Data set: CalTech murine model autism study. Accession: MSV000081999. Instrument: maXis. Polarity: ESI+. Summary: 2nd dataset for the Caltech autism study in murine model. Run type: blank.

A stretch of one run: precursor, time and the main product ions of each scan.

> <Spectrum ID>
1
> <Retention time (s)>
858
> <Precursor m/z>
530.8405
         n        m/e norm. int.
--------------------------------
         1     90.975         12
         2    132.989         10
         3    158.963         18
         4    200.947          5
         5    208.889         11
         6    226.952        100
         7    233.905          6
         8    235.937          6
         9    271.107          6
        10    362.930          8
        11    380.919          6
        12    439.994          6
        13    481.775          5
        14    517.114          8

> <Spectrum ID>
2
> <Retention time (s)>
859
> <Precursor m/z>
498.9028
         n        m/e norm. int.
--------------------------------
         1     80.946          9
         2     90.977         18
         3    150.927          6
         4    158.965         26
         5    161.002          6
         6    163.002          6
         7    188.963          9
         8    196.861          9
         9    216.784          5
        10    226.951        100
        11    229.952          8
        12    264.848          9
        13    362.926         24
        14    386.833          5

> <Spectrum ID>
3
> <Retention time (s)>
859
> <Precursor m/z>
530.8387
         n        m/e norm. int.
--------------------------------
         1     90.974         35
         2    135.004         19
         3    138.902         13
         4    140.905         15
         5    158.963         30
         6    163.000         23
         7    200.952         17
         8    216.919         25
         9    226.953        100
        10    234.977         15
        11    354.105         13
        12    362.928         31
        13    397.030         13
        14    493.240         19

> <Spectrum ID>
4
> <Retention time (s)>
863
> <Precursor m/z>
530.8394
         n        m/e norm. int.
--------------------------------
         1     90.976         19
         2    148.939          9
         3    158.962         18
         4    177.120          9
         5    200.956          9
         6    226.952        100
         7    228.953         23
         8    254.898          9
         9    270.973          9
        10    308.965         10
        11    344.229          8
        12    361.754          8
        13    362.897         10
        14    362.924         12

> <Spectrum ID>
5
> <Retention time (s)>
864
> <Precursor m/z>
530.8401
         n        m/e norm. int.
--------------------------------
         1     90.976         31
         2    158.963         44
         3    184.891          7
         4    216.925         11
         5    226.952        100
         6    227.956         11
         7    229.954          7
         8    268.948          8
         9    272.243          7
        10    294.937         13
        11    315.963         12
        12    362.922         15
        13    446.825          7
        14    529.255          7

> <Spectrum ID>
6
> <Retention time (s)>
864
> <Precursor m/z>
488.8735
         n        m/e norm. int.
--------------------------------
         1     80.946         18
         2     90.977         44
         3    158.963         50
         4    175.039         12
         5    216.922         55
         6    218.918         28
         7    226.952        100
         8    232.892         13
         9    323.994         15
        10    352.812         13
        11    352.905         18
        12    354.897         16
        13    362.923         13
        14    487.328         75

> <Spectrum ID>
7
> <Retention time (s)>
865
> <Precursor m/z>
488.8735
         n        m/e norm. int.
--------------------------------
         1     80.948         28
         2     82.944         21
         3     90.978         37
         4    145.941         19
         5    158.966         53
         6    200.954         16
         7    216.921         53
         8    226.950         80
         9    302.933         22
        10    352.899        100
        11    420.886         24
        12    425.994         16
        13    487.117         15
        14    487.320         69

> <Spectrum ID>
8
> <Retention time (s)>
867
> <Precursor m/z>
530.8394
         n        m/e norm. int.
--------------------------------
         1     80.950          8
         2     90.976         36
         3    158.962         33
         4    200.922          6
         5    200.952          6
         6    226.951        100
         7    271.242          6
         8    324.818          6
         9    324.986          8
        10    347.789          7
        11    362.923         11
        12    363.932          7
        13    486.975          6
        14    529.287          8

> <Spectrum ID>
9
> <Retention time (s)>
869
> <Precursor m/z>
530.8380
         n        m/e norm. int.
--------------------------------
         1     90.976         35
         2    120.992          9
         3    122.980         11
         4    158.965         49
         5    176.030         12
         6    226.950        100
         7    266.868         16
         8    267.061         19
         9    325.022         10
        10    336.942         10
        11    362.924         19
        12    376.833         13
        13    411.789         13
        14    492.992         11

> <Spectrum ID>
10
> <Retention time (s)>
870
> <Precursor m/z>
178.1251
         n        m/e norm. int.
--------------------------------
         1    110.081         14
         2    119.052         16
         3    124.102          7
         4    147.089          6
         5    149.106          6
         6    152.117          5
         7    161.102          9
         8    171.948          5
         9    178.123        100

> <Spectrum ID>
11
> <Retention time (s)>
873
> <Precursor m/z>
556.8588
         n        m/e norm. int.
--------------------------------
         1     90.975         18
         2    158.964         40
         3    216.924         62
         4    218.920         23
         5    226.950        100
         6    284.812         16
         7    288.004         16
         8    332.828         16
         9    352.895         74
        10    362.915         32
        11    370.796         16
        12    375.228         24
        13    420.883         50
        14    491.042         17

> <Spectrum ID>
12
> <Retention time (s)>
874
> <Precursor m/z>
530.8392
         n        m/e norm. int.
--------------------------------
         1     90.977         30
         2    135.005          5
         3    158.964         42
         4    159.195          7
         5    200.946          6
         6    218.870          6
         7    226.951        100
         8    256.958          6
         9    284.761          6
        10    294.938          7
        11    325.965          6
        12    352.906          7
        13    362.922         27
        14    529.302          7

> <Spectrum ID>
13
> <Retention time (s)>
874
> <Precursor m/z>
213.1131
         n        m/e norm. int.
--------------------------------
         1    109.058          6
         2    130.087          6
         3    134.976          4
         4    153.173         11
         5    172.083          8
         6    173.102          7
         7    186.103          6
         8    187.090          7
         9    195.125          4
        10    198.097          5
        11    213.113        100

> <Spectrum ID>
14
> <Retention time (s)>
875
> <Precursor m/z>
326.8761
         n        m/e norm. int.
--------------------------------
         1     82.944         19
         2     90.976        100
         3    158.963         62
         4    159.970         10
         5    190.902         16
         6    190.967         15
         7    196.914         16
         8    197.106          8
         9    206.902         13
        10    216.904         10
        11    216.923         15
        12    244.895         15
        13    252.141         13
        14    267.064         10

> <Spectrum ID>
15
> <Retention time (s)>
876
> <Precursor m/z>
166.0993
         n        m/e norm. int.
--------------------------------
         1     80.930         10
         2    107.088          4
         3    124.087         54
         4    124.116          9
         5    125.089         22
         6    126.107         12
         7    147.921          7
         8    148.089         26
         9    149.118          4
        10    166.099        100

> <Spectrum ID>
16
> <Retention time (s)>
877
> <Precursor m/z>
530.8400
         n        m/e norm. int.
--------------------------------
         1     90.976         17
         2     91.979          6
         3    115.961          7
         4    158.963         45
         5    163.006          5
         6    164.921          6
         7    226.952        100
         8    268.936          6
         9    271.803          5
        10    300.911          6
        11    350.996          6
        12    352.811          9
        13    362.934         15
        14    523.780          8

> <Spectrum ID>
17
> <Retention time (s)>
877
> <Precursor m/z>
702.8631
         n        m/e norm. int.
--------------------------------
         1    158.964         28
         2    184.885          9
         3    226.829          6
         4    226.952        100
         5    227.956          9
         6    362.926         26
         7    430.867          9
         8    430.912         41
         9    431.921          7
        10    437.201          5
        11    498.911         19
        12    566.892         13
        13    634.874         10
        14    671.766          5

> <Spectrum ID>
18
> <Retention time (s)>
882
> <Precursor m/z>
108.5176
         n        m/e norm. int.
--------------------------------
         1     80.932         26
         2     86.009         41
         3     87.004         34
         4     88.004         70
         5     89.010         38
         6     96.005         34
         7     97.011         85
         8     97.914         28
         9     98.015        100
        10     98.088         27
        11    100.013         30
        12    106.000         24

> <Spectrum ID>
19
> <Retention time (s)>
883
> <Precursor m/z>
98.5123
         n        m/e norm. int.
--------------------------------
         1     74.938          7
         2     77.998          4
         3     87.003         16
         4     88.005         66
         5     92.946          7
         6     94.941          5
         7     96.009         37
         8     97.010        100

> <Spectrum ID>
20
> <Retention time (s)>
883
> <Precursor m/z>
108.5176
         n        m/e norm. int.
--------------------------------
         1     78.997          5
         2     86.004          9
         3     88.006          8
         4     95.012          5
         5     96.009         21
         6     97.006         16
         7     97.950          6
         8     98.014        100
         9     98.085         12
        10    100.017         11
        11    106.016         18
        12    107.016         41

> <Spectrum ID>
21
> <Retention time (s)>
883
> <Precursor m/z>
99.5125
         n        m/e norm. int.
--------------------------------
         1     74.938          6
         2     87.001          5
         3     88.006         33
         4     89.002          6
         5     92.946          3
         6     96.010          7
         7     97.010        100
         8     98.008         22

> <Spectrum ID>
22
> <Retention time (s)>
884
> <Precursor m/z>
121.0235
         n        m/e norm. int.
--------------------------------
         1     78.930         31
         2     82.933         58
         3     91.960         44
         4     97.008         73
         5    100.018         64
         6    106.012         67
         7    111.014         62
         8    116.974         24
         9    118.967        100
        10    119.012         64

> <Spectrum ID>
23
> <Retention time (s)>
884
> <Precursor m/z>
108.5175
         n        m/e norm. int.
--------------------------------
         1     84.000          6
         2     88.006          5
         3     95.011          4
         4     96.011          5
         5     97.005          6
         6     98.014        100
         7     98.092          3
         8     98.948          3
         9     99.012          5
        10     99.946          5
        11    104.034          6
        12    104.999          6
        13    106.016         11
        14    107.017          8

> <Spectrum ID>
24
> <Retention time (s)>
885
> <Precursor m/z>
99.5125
         n        m/e norm. int.
--------------------------------
         1     74.939          3
         2     87.004          9
         3     88.004         47
         4     89.004          5
         5     92.947          4
         6     96.010          7
         7     97.009        100
         8     97.035          5
         9     97.874          3
        10     98.007         18

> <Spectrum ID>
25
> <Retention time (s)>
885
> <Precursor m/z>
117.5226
         n        m/e norm. int.
--------------------------------
         1     76.935         69
         2     78.017         30
         3     85.940         19
         4     93.946         21
         5     93.957         18
         6     94.944        100
         7    102.965         21
         8    103.939         31
         9    104.938         31
        10    113.965         24
        11    114.024         19
        12    115.965         38

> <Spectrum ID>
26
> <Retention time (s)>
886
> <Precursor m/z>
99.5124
         n        m/e norm. int.
--------------------------------
         1     74.937          4
         2     78.999          6
         3     87.004          9
         4     88.004         23
         5     89.002          7
         6     96.009          7
         7     97.010        100
         8     98.008         17

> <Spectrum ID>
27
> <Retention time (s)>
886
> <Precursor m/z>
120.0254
         n        m/e norm. int.
--------------------------------
         1     94.012         41
         2     95.943         29
         3     96.941         18
         4     97.014        100
         5     97.997         20
         6     98.947         19
         7    101.010         19
         8    106.013         60
         9    109.015         34
        10    114.951         19
        11    115.959         20
        12    117.013         29
        13    117.958         18
        14    118.025         20

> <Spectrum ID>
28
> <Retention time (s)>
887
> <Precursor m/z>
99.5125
         n        m/e norm. int.
--------------------------------
         1     87.003         20
         2     88.004         34
         3     96.009         34
         4     97.010        100
         5     98.007         22

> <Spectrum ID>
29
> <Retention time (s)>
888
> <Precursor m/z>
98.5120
         n        m/e norm. int.
--------------------------------
         1     79.002          3
         2     86.007          4
         3     87.004        100
         4     88.004         37
         5     88.025          4
         6     90.948          5
         7     92.948          4
         8     95.012          4
         9     96.010         83
        10     97.010         96

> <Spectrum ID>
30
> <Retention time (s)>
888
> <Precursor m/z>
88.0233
         n        m/e norm. int.
--------------------------------
         1     74.938         29
         2     77.002         26
         3     86.005        100

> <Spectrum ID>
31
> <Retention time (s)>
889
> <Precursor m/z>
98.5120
         n        m/e norm. int.
--------------------------------
         1     77.999          5
         2     86.006          8
         3     87.004         84
         4     88.004          6
         5     90.948         10
         6     95.013          3
         7     96.009        100
         8     97.010         34

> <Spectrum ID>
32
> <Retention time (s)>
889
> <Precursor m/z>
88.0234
         n        m/e norm. int.
--------------------------------
         1     74.940         15
         2     86.007        100

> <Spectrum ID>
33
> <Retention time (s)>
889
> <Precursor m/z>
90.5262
         n        m/e norm. int.
--------------------------------
         1     77.998          6
         2     79.018         21
         3     86.983          4
         4     87.004         92
         5     88.023        100

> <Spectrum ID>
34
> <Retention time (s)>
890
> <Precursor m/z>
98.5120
         n        m/e norm. int.
--------------------------------
         1     78.000          5
         2     87.004         98
         3     88.022          4
         4     90.947          4
         5     95.011          5
         6     96.009        100
         7     97.010         16

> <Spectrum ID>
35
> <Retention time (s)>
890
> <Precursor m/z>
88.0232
         n        m/e norm. int.
--------------------------------
         1     74.936         14
         2     77.000         13
         3     78.002         12
         4     79.022          7
         5     85.983          6
         6     86.005        100

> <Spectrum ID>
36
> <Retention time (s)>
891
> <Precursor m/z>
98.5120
         n        m/e norm. int.
--------------------------------
         1     77.998          5
         2     87.004         97
         3     90.946          5
         4     95.012          4
         5     96.009        100
         6     97.010          3

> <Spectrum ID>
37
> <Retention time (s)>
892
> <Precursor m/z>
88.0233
         n        m/e norm. int.
--------------------------------
         1     74.936          5
         2     78.001         18
         3     86.006        100

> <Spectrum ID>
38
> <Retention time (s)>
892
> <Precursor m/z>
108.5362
         n        m/e norm. int.
--------------------------------
         1     77.998          4
         2     86.006         27
         3     87.004        100
         4     95.011         20
         5     95.030          3
         6     96.009         70
         7     98.014          8
         8     99.948          4
         9    104.014          4
        10    105.014          8

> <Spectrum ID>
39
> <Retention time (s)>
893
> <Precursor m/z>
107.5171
         n        m/e norm. int.
--------------------------------
         1     77.002         25
         2     79.022         17
         3     84.017         19
         4     85.928         16
         5     86.006         82
         6     87.003         13
         7     93.020         36
         8     95.011        100
         9     95.029         19
        10     96.011         21
        11     97.010         15
        12    102.969         14
        13    104.018         17
        14    105.024         17

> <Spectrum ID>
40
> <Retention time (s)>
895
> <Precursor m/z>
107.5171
         n        m/e norm. int.
--------------------------------
         1     86.008        100
         2     87.005         58
         3     88.953         25
         4     89.957         17
         5     92.960         18
         6     95.012         70
         7     95.941         29
         8     96.012         21
         9     97.031         23
        10     97.956         25
        11    100.001         30
        12    104.017         29
        13    105.028         20

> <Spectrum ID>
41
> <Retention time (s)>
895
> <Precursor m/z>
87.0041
         n        m/e norm. int.
--------------------------------
         1     80.008         13
         2     87.004        100

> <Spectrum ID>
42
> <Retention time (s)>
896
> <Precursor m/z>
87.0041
         n        m/e norm. int.
--------------------------------
         1     79.016          9
         2     87.005        100

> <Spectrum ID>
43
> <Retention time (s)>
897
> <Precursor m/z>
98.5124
         n        m/e norm. int.
--------------------------------
         1     77.999          8
         2     86.007          6
         3     87.004        100
         4     90.948          4
         5     96.010         53
         6     97.010          4

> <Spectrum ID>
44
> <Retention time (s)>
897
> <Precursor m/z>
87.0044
         n        m/e norm. int.
--------------------------------
         1     74.938          1
         2     78.000          4
         3     79.004          1
         4     84.961          9
         5     87.004        100

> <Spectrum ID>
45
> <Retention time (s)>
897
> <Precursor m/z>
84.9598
         n        m/e norm. int.
--------------------------------
         1     84.958        100

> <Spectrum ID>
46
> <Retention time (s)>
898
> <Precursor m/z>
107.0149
         n        m/e norm. int.
--------------------------------
         1     79.023         16
         2     86.006         49
         3     87.004        100
         4     90.948         20
         5     95.011         77
         6     96.008         41
         7     97.011         10
         8     97.951          7
         9     98.006         10
        10     99.012         17
        11     99.944         12
        12     99.961         11
        13    105.016         11
        14    105.045          8

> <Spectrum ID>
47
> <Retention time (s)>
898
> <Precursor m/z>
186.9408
         n        m/e norm. int.
--------------------------------
         1     84.957         36
         2     90.948         20
         3    114.972         27
         4    116.972         25
         5    117.979        100
         6    118.942         20
         7    118.967         51
         8    119.976         33
         9    128.952         40
        10    132.969         20
        11    136.952         52
        12    163.940         32
        13    180.016         27
        14    181.950         84

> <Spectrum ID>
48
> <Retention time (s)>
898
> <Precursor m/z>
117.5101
         n        m/e norm. int.
--------------------------------
         1     79.021         38
         2     88.980         31
         3     90.949         63
         4     97.966         39
         5     97.986         31
         6     99.012         33
         7     99.947         49
         8    103.016         31
         9    113.020         31
        10    113.033         34
        11    113.962        100
        12    115.943         49
        13    115.963         94
        14    115.978         57

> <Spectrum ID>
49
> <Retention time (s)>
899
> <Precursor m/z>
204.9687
         n        m/e norm. int.
--------------------------------
         1     84.960        100
         2    103.055         20
         3    116.981         14
         4    118.945         17
         5    149.982         18
         6    162.006         13
         7    163.941         28
         8    174.977         22
         9    177.971         36
        10    180.989         38
        11    181.951         44
        12    182.955         21
        13    198.996         33
        14    200.001         15

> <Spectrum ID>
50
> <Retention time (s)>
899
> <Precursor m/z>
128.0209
         n        m/e norm. int.
--------------------------------
         1     79.011         14
         2     84.960        100
         3     90.947         27
         4    102.949         22
         5    104.956         17
         6    106.992         20
         7    108.957         16
         8    111.969         15
         9    115.961         17
        10    116.975         30
        11    117.006         81
        12    118.971         16
        13    121.960         22
        14    126.059         15

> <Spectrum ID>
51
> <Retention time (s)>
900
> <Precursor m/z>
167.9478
         n        m/e norm. int.
--------------------------------
         1     84.960        100
         2     88.951         13
         3    102.969         35
         4    113.963          9
         5    120.962          9
         6    122.970          9
         7    125.986         22
         8    126.973         11
         9    131.974          8
        10    142.053          8
        11    142.972         14
        12    143.997         16
        13    162.007         19
        14    163.944          8

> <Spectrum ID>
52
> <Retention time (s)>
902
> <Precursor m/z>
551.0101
         n        m/e norm. int.
--------------------------------
         1    133.969          7
         2    151.977          8
         3    433.941          7
         4    487.218          8
         5    509.287          7
         6    509.956          8
         7    525.989         13
         8    526.990         84
         9    527.497         39
        10    538.502        100
        11    538.993         23
        12    539.502         14
        13    542.016          9
        14    548.526         14
